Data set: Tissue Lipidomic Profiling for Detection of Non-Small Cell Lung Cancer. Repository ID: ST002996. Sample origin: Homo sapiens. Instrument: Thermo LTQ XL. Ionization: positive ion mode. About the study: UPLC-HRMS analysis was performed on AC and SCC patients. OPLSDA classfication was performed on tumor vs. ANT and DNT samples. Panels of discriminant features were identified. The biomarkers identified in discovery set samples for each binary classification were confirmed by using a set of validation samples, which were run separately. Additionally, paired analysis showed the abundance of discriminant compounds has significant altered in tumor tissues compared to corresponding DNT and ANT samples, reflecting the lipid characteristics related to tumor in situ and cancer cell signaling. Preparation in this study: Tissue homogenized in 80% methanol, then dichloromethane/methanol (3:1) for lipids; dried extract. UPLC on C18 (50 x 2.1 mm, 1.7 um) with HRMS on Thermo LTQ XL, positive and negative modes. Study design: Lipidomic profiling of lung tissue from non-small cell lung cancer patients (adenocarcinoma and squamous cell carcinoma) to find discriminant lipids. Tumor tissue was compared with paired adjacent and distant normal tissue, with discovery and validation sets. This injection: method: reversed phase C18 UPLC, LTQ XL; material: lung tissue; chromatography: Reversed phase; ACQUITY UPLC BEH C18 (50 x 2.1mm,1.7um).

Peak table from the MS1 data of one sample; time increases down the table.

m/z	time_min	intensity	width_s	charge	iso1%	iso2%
947.7103	15.43	1.5e5	13	-	-	-
997.7233	15.43	1.5e5	8	-	-	-
829.6902	15.43	1.4e5	22	-	-	-
675.5885	15.43	1.4e5	8	-	-	-
680.6542	15.43	1.4e5	15	-	-	-
945.7509	15.43	1.3e5	20	-	-	-
102.2400	15.43	1.3e5	17	-	-	-
726.6945	15.43	1.3e5	10	-	-	-
1035.7587	15.43	1.3e5	8	-	-	-
825.7354	15.43	1.2e5	44	-	-	-
366.2639	15.43	1.1e5	8	-	-	-
743.6157	15.46	8.6e5	15	1	53	-
992.7679	15.46	7.8e5	10	1	69	-
1030.8033	15.46	4.5e5	12	1	75	27
866.7221	15.46	4.4e5	17	-	-	-
577.5187	15.46	3.5e5	14	-	-	-
1056.8181	15.46	2.9e5	13	-	-	-
317.2407	15.46	2.6e5	57	-	-	-
603.5334	15.46	2.1e5	54	-	-	-
1004.7888	15.46	1.5e5	7	-	-	-
407.3324	15.46	1.5e5	52	-	-	-
102.1391	15.49	3.1e5	17	-	-	-
241.2216	15.49	2.6e5	52	-	-	-
869.7205	15.49	2.5e5	20	1	48	-
769.6307	15.51	1.3e6	13	1	50	-
225.2090	15.51	6.9e5	49	-	-	-
785.6049	15.51	4.8e5	13	-	-	-
802.6908	15.51	3.1e5	20	1	47	-
731.6152	15.51	2.8e5	19	1	64	-
588.4091	15.51	1.9e5	37	-	-	-
894.8071	15.51	1.5e5	10	-	-	-
877.7665	15.51	1.4e5	30	-	-	-
990.7864	15.51	1.3e5	10	-	-	-
123.0918	15.51	1.1e5	25	-	-	-
795.6466	15.54	8.1e5	17	1	54	-
821.6622	15.54	4.1e5	17	1	49	-
896.7078	15.54	3.8e5	8	-	-	-
562.4013	15.54	1.9e5	94	-	-	-
660.6637	15.54	1.7e5	7	-	-	-
816.7060	15.57	2.2e6	25	1	62	-
726.6596	15.57	1.5e6	29	1	56	17
678.6746	15.57	5.8e5	12	1	40	-
973.7243	15.57	4.4e5	8	1	65	-
840.7084	15.57	3.6e5	17	1	49	-
811.6204	15.57	3.6e5	13	1	49	-
847.6772	15.57	3.3e5	15	-	-	-
923.7061	15.57	2.7e5	17	1	52	-
867.7250	15.57	2.2e5	20	-	-	-
837.6357	15.57	2.0e5	17	-	-	-
331.1602	15.57	1.7e5	35	-	-	-
904.7936	15.57	1.3e5	25	-	-	-
197.1648	15.57	1.3e5	30	-	-	-
163.1229	15.57	1.3e5	32	-	-	-
102.1496	15.57	1.2e5	22	-	-	-
948.8568	15.57	1.2e5	8	-	-	-
227.1751	15.57	1.1e5	27	-	-	-
968.7687	15.60	2.0e6	12	1	77	-
890.7783	15.60	5.8e5	47	1	71	-
1172.8961	15.60	4.0e5	10	1	95	32
773.6042	15.60	3.3e5	17	-	-	-
939.6832	15.60	1.4e5	12	-	-	-
1153.0135	15.60	1.2e5	10	-	-	-
922.7380	15.63	3.8e5	8	1	61	-
576.4169	15.63	2.5e5	99	-	-	-
684.6495	15.63	1.6e5	27	-	-	-
861.7722	15.63	1.4e5	20	-	-	-
950.7939	15.65	2.2e6	10	1	73	23
901.6456	15.65	1.4e6	10	1	67	28
197.0807	15.65	1.3e6	10	-	-	-
964.8079	15.65	9.9e5	10	1	95	-
908.7480	15.65	9.0e5	12	1	74	28
757.6303	15.65	8.1e5	17	1	54	-
873.6922	15.65	5.2e5	12	1	61	-
936.7768	15.65	4.7e5	10	1	60	-
994.3284	15.65	2.9e5	7	-	-	-
713.5490	15.65	2.4e5	7	-	-	-
740.7105	15.65	2.3e5	22	-	-	-
842.2453	15.65	2.2e5	7	-	-	-
603.4399	15.65	1.8e5	7	-	-	-
399.2526	15.65	1.7e5	8	-	-	-
535.3781	15.65	1.7e5	10	-	-	-
230.1398	15.65	1.4e5	15	-	-	-
283.2824	15.65	1.3e5	47	-	-	-
101.9939	15.65	1.2e5	12	-	-	-
899.7079	15.68	1.7e6	10	1	59	-
783.6461	15.68	1.0e6	12	1	54	-
915.6819	15.68	7.8e5	12	1	60	32
994.7833	15.68	5.4e5	17	1	77	-
978.8462	15.68	4.2e5	22	1	74	-
116.1391	15.68	4.1e5	20	-	-	-
995.3287	15.68	3.0e5	10	1	84	78
1020.7984	15.68	2.9e5	10	1	63	-
880.7905	15.68	2.8e5	27	1	60	-
917.7976	15.68	2.5e5	45	-	-	-
467.3155	15.68	2.0e5	8	-	-	-
577.4215	15.68	2.0e5	22	-	-	-
102.2621	15.68	1.9e5	45	-	-	-
441.2977	15.68	1.9e5	51	-	-	-
710.6650	15.68	1.9e5	20	-	-	-
671.5025	15.68	1.8e5	12	-	-	-
